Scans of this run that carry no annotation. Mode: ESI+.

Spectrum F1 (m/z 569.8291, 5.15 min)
# m/z (Th) | Abundance
136.0740 | 33
171.1482 | 48
199.1076 | 60
227.1040 | 56
229.1545 | 43
230.1133 | 50
243.1331 | 40
244.1292 | 27
245.1141 | 100
342.1855 | 59
358.1987 | 45
359.2049 | 30
455.2650 | 68
472.2918 | 26

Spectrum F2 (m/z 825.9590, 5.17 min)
# m/z (Th) | Abundance
227.1032 | 24
229.1539 | 11
230.1150 | 20
331.1616 | 12
344.1816 | 100
345.1817 | 13
395.2645 | 15
440.2457 | 10
583.3230 | 35
584.3288 | 10
626.3519 | 18
707.4083 | 18
725.4200 | 56
726.4193 | 16

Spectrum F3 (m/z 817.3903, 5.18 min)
# m/z (Th) | Abundance
228.1720 | 24
229.1556 | 16
244.1296 | 13
259.0954 | 12
353.1441 | 14
468.2469 | 14
581.3309 | 13
629.2427 | 51
630.2385 | 27
680.3932 | 17
727.2155 | 100
728.2183 | 37
808.4949 | 17
817.3988 | 15

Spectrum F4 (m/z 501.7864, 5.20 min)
# m/z (Th) | Abundance
136.0744 | 37
155.0800 | 21
185.1651 | 45
213.1591 | 31
217.1330 | 42
218.1355 | 9
229.1544 | 100
230.1566 | 12
233.1290 | 13
245.1276 | 40
261.1235 | 17
286.1762 | 29
383.2267 | 40
399.2026 | 17

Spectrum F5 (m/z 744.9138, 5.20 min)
# m/z (Th) | Abundance
169.1334 | 35
197.1279 | 11
229.1543 | 100
230.1574 | 13
310.2122 | 5
338.1342 | 28
339.1345 | 5
409.2079 | 33
410.2095 | 7
437.2038 | 54
438.2067 | 12
550.2876 | 18
607.3096 | 9
686.3958 | 10

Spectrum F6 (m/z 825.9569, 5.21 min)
# m/z (Th) | Abundance
212.1049 | 11
227.1013 | 24
230.1129 | 34
244.1284 | 11
331.1605 | 17
344.1816 | 100
345.1851 | 13
395.2662 | 13
583.3212 | 26
626.3491 | 14
707.4024 | 20
708.3964 | 14
725.4202 | 38
726.4208 | 18

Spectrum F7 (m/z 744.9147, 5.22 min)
# m/z (Th) | Abundance
169.1326 | 46
197.1269 | 14
229.1546 | 100
230.1568 | 17
310.2121 | 7
338.1346 | 37
367.2356 | 7
409.2073 | 39
410.2106 | 9
437.2031 | 65
438.2055 | 14
550.2848 | 18
607.3059 | 8
686.3989 | 12

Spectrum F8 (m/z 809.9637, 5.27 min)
# m/z (Th) | Abundance
183.1476 | 2
200.1381 | 3
215.1371 | 4
228.1310 | 3
229.1577 | 4
230.1128 | 3
245.1149 | 3
263.1411 | 12
264.1435 | 4
360.1911 | 100
361.1949 | 21
362.1956 | 3
459.2659 | 3
638.3464 | 4

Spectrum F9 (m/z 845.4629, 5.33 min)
# m/z (Th) | Abundance
226.1184 | 7
229.1537 | 6
230.1126 | 6
245.1130 | 100
246.1154 | 22
340.1608 | 9
453.2456 | 10
455.2588 | 6
583.3220 | 17
584.3250 | 7
638.3505 | 7
653.3622 | 24
654.3632 | 9
827.4252 | 4

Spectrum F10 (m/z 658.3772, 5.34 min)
# m/z (Th) | Abundance
120.0797 | 9
183.1478 | 9
195.1141 | 8
211.1414 | 11
217.1300 | 9
227.1030 | 11
245.1132 | 100
246.1153 | 17
296.1935 | 13
342.1805 | 18
344.1801 | 8
455.2639 | 18
583.3243 | 27
584.3261 | 9

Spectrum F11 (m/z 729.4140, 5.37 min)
# m/z (Th) | Abundance
183.1133 | 11
199.1066 | 23
200.1385 | 88
227.1023 | 50
228.1337 | 33
229.1178 | 15
342.1823 | 20
344.1815 | 100
345.1852 | 15
427.2704 | 11
455.2628 | 22
583.3217 | 62
584.3250 | 26
638.3498 | 19

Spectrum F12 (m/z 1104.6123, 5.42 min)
# m/z (Th) | Abundance
200.1391 | 11
227.1047 | 8
308.2005 | 11
344.1813 | 100
345.1833 | 21
583.3225 | 8
585.3234 | 9
926.4935 | 30
927.5052 | 16
928.5054 | 7
948.4783 | 8
990.5366 | 7
991.0546 | 6
1104.6134 | 18

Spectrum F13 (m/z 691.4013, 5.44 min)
# m/z (Th) | Abundance
199.1068 | 29
211.1448 | 37
215.1398 | 34
227.1019 | 62
229.1173 | 21
229.1533 | 22
244.1277 | 19
279.1357 | 19
342.1834 | 21
344.1818 | 100
345.1878 | 21
455.2636 | 35
583.3243 | 79
584.3239 | 34

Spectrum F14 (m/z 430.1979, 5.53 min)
# m/z (Th) | Abundance
145.0644 | 7
159.0744 | 13
170.0452 | 15
187.0686 | 24
197.1274 | 100
198.1311 | 19
205.0811 | 68
215.1373 | 25
225.1227 | 41
226.1272 | 7
272.1625 | 7
340.1456 | 10
380.6595 | 13
430.1919 | 14

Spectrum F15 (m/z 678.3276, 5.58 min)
# m/z (Th) | Abundance
167.0818 | 11
199.0697 | 26
212.1024 | 23
229.1550 | 100
230.1586 | 16
244.1280 | 15
245.1265 | 8
270.1092 | 18
314.1479 | 10
367.1638 | 8
419.1870 | 9
440.2539 | 20
534.2249 | 14
647.2949 | 9

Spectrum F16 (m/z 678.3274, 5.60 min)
# m/z (Th) | Abundance
167.0818 | 10
199.0725 | 23
211.1437 | 11
212.1023 | 15
229.1541 | 100
230.1101 | 11
242.1137 | 10
244.1305 | 38
245.1285 | 12
270.1097 | 10
309.1469 | 12
440.2505 | 11
534.2148 | 25
647.3037 | 10

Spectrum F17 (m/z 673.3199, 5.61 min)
# m/z (Th) | Abundance
130.0506 | 6
143.1194 | 3
147.0763 | 20
152.0541 | 4
183.1469 | 5
211.1413 | 3
215.1409 | 3
226.1218 | 3
227.1025 | 11
229.1522 | 4
233.1290 | 3
244.1286 | 100
245.1290 | 14
267.1317 | 16

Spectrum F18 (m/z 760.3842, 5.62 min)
# m/z (Th) | Abundance
120.0786 | 7
201.1251 | 6
217.1329 | 14
229.1548 | 8
244.1264 | 6
245.1236 | 9
344.1790 | 18
345.1783 | 6
484.1853 | 6
504.2783 | 6
603.3457 | 10
661.3167 | 14
716.2693 | 6
760.3843 | 100

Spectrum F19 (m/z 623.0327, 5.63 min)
# m/z (Th) | Abundance
289.9435 | 7
331.9545 | 12
351.9594 | 9
393.9700 | 23
413.9773 | 14
415.9716 | 15
455.9865 | 20
475.9930 | 21
477.9895 | 38
478.9925 | 5
540.0062 | 100
541.0096 | 11
558.0161 | 35
623.0316 | 94

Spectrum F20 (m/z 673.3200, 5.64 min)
# m/z (Th) | Abundance
130.0487 | 4
147.0758 | 21
152.0553 | 9
185.0500 | 4
227.1043 | 14
244.1288 | 100
245.1314 | 10
254.1506 | 4
267.1342 | 31
268.1382 | 5
331.1372 | 4
332.1468 | 4
341.1858 | 11
407.1887 | 4

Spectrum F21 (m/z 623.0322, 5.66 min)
# m/z (Th) | Abundance
289.9433 | 5
331.9527 | 10
351.9609 | 8
393.9700 | 22
413.9756 | 13
415.9709 | 15
455.9862 | 19
457.9856 | 8
475.9930 | 22
477.9891 | 36
540.0063 | 100
541.0096 | 11
558.0161 | 35
623.0319 | 99

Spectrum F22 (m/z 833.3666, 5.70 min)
# m/z (Th) | Abundance
136.0749 | 14
185.0885 | 6
225.1231 | 13
229.1580 | 8
244.1251 | 6
260.1249 | 100
261.1270 | 18
340.1508 | 40
341.1495 | 11
383.1990 | 9
384.1969 | 6
411.1853 | 56
546.2521 | 7
574.2505 | 13

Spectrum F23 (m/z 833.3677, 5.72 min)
# m/z (Th) | Abundance
136.0741 | 24
157.0941 | 8
163.0704 | 8
185.0902 | 10
215.1391 | 10
229.1558 | 9
230.1130 | 12
244.1300 | 8
260.1244 | 100
340.1496 | 34
383.1903 | 20
411.1870 | 35
412.1926 | 10
574.2621 | 9

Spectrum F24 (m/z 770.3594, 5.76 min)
# m/z (Th) | Abundance
183.1461 | 6
197.1269 | 6
213.0910 | 6
229.1541 | 5
230.1130 | 100
231.1158 | 14
329.0953 | 26
329.1807 | 6
330.1004 | 7
414.1884 | 13
415.1876 | 5
442.1890 | 19
443.1852 | 6
615.2454 | 5

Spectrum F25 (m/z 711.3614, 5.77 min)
# m/z (Th) | Abundance
212.1400 | 16
230.1159 | 24
244.1281 | 18
278.1483 | 17
323.1750 | 34
331.1598 | 35
391.2273 | 16
428.2129 | 100
429.2172 | 27
599.3306 | 14
673.3331 | 18
674.3349 | 19
698.3832 | 20
699.3879 | 18

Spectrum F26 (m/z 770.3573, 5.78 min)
# m/z (Th) | Abundance
120.0797 | 6
133.0603 | 6
203.1022 | 10
213.0875 | 7
230.1132 | 100
231.1162 | 9
329.0970 | 33
329.1809 | 11
330.1041 | 5
414.1863 | 10
442.1815 | 35
443.1896 | 6
444.1869 | 6
472.2383 | 5

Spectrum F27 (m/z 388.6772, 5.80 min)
# m/z (Th) | Abundance
119.0495 | 4
136.0747 | 56
141.0649 | 5
159.0741 | 5
185.0915 | 15
197.1283 | 95
198.1300 | 5
203.1022 | 100
204.1042 | 11
225.1226 | 42
226.1293 | 5
229.1150 | 4
340.1498 | 48
341.1546 | 7

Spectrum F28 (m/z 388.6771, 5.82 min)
# m/z (Th) | Abundance
119.0502 | 5
136.0746 | 68
137.0795 | 7
159.0767 | 7
185.0936 | 7
197.1274 | 100
198.1311 | 10
203.1019 | 90
204.1048 | 11
225.1227 | 43
226.1256 | 5
229.1148 | 7
340.1501 | 53
341.1530 | 7

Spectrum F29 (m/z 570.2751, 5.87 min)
# m/z (Th) | Abundance
136.0736 | 7
155.0782 | 14
166.0902 | 8
186.1227 | 8
187.0670 | 8
211.1485 | 7
213.0857 | 8
214.1096 | 14
226.1189 | 7
229.1518 | 10
230.1135 | 100
231.1154 | 8
244.0838 | 7
284.1268 | 8

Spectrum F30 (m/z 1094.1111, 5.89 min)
# m/z (Th) | Abundance
215.1389 | 8
227.1012 | 14
274.0946 | 10
304.0905 | 7
344.1825 | 100
345.1832 | 16
472.2340 | 12
473.2413 | 10
583.3246 | 16
798.3287 | 10
814.2914 | 9
926.5004 | 30
927.4859 | 25
928.5002 | 7

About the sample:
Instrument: maXis
Preparation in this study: Supernatant freeze-dried, extracted with methanol-water (4:1); UPLC C18 Kinetex 1.7 um 50x2.1 mm, maXis Q-TOF, ESI positive.
Sample: time: day 8; run type: medium control; medium: BHI broth, anaerobic; extract: methanol-water (4:1)
Title: C.acnes and S.aureus BHI coculture
Accession: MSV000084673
